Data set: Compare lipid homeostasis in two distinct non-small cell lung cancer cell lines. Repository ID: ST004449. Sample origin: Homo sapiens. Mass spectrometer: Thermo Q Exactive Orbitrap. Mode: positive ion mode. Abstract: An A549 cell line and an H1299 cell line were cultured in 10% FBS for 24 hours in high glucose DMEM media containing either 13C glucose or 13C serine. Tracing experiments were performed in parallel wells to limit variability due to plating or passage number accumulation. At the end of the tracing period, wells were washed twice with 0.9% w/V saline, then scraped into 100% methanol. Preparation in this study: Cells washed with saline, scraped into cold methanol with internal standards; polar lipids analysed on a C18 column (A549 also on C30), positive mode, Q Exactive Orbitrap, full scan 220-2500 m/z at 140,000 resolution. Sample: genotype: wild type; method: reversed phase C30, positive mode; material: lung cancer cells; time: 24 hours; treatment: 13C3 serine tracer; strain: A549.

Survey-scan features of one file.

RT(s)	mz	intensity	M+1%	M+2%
62	210.1970	3.7e5	14	-
62	282.2796	4.6e5	-	-
62	744.6615	3.9e5	-	-
62	702.6515	3.2e5	-	-
62	463.3905	2.5e5	-	-
62	253.1916	2.2e5	16	-
62	400.3216	1.8e5	-	-
62	388.3795	1.6e5	-	-
62	500.8399	1.5e5	34	-
63	225.2078	4.1e5	10	-
63	579.9287	3.6e5	41	16
63	790.5613	1.8e5	-	-
63	208.1814	1.6e5	-	-
63	233.1654	1.6e5	-	-
63	537.8816	1.5e5	38	-
63	371.0549	1.5e5	-	-
63	205.1341	1.4e5	-	-
65	560.8977	1.7e5	35	13
66	370.2018	1.8e5	-	-
73	281.1972	2.2e5	16	-
78	210.1968	4.3e5	15	-
78	406.2805	3.9e5	-	-
78	730.6836	2.9e5	49	-
78	685.6255	2.7e5	43	-
78	732.6624	2.4e5	58	18
78	370.2016	2.3e5	-	-
78	448.2911	2.1e5	23	-
78	760.6953	1.5e5	48	-
80	730.6832	2.7e5	-	-
80	685.6252	2.2e5	50	-
80	448.2909	1.8e5	-	-
80	210.1966	4.1e5	-	-
83	406.2805	3.7e5	21	3
83	448.2913	1.9e5	23	11
83	370.2017	1.8e5	26	-
83	732.6626	1.6e5	56	13
84	730.6835	1.6e5	52	-
84	281.1973	1.7e5	-	-
85	732.6625	1.4e5	57	-
85	448.2911	2.0e5	24	-
103	346.9819	2.9e5	-	-
103	344.2281	2.1e5	-	-
103	283.1753	1.9e5	-	-
103	432.2809	1.5e5	-	-
103	404.9407	1.5e5	-	-
103	217.1048	1.4e5	-	-
104	388.2543	2.1e5	15	-
104	300.9029	3.4e5	-	-
104	239.1491	2.4e5	12	-
104	242.9443	3.2e5	-	-
104	358.8615	2.2e5	-	-
104	418.8173	1.8e5	-	-
105	302.8998	2.3e5	-	-
105	360.8584	2.2e5	-	-
105	474.3278	2.1e5	23	-
105	476.7761	1.6e5	-	-
105	254.8238	2.2e5	-	-
106	488.3433	4.6e5	26	-
106	386.2750	3.9e5	18	-
106	615.2896	3.5e5	32	-
106	532.3698	3.4e5	-	-
106	430.3015	3.2e5	21	-
106	580.3236	3.2e5	35	-
106	256.8208	3.0e5	-	-
106	535.2657	2.7e5	28	-
106	342.2487	2.6e5	-	-
106	576.3960	2.1e5	-	-
106	678.4643	2.0e5	-	-
106	325.2218	2.0e5	-	-
106	372.2593	2.0e5	14	-
106	328.2330	1.8e5	-	-
106	416.2859	1.7e5	-	-
106	370.2434	1.4e5	42	-
106	289.1622	1.4e5	-	-
106	281.1962	3.1e5	-	-
106	267.1804	3.0e5	-	-
107	223.1542	3.7e5	-	-
107	501.3503	2.4e5	46	-
107	593.3076	1.9e5	-	-
107	632.4403	1.9e5	104	-
107	574.3985	1.7e5	53	-
107	625.4317	1.7e5	74	-
108	662.4692	4.8e5	29	-
108	692.4799	4.5e5	33	30
108	706.4949	4.4e5	34	-
108	268.2119	3.9e5	-	-
108	686.6281	3.9e5	-	-
108	750.5215	3.9e5	36	-
108	559.3927	3.8e5	36	-
108	356.2643	3.8e5	19	-
108	661.4609	3.5e5	60	-
108	634.4381	3.4e5	30	-
108	212.1647	3.3e5	-	-
108	617.4351	3.3e5	68	-
108	588.4146	3.3e5	57	-
108	736.5062	3.1e5	42	-
108	515.3665	3.1e5	46	-
108	639.4482	3.1e5	70	-
108	808.5635	2.9e5	38	-
108	610.4271	2.9e5	51	-
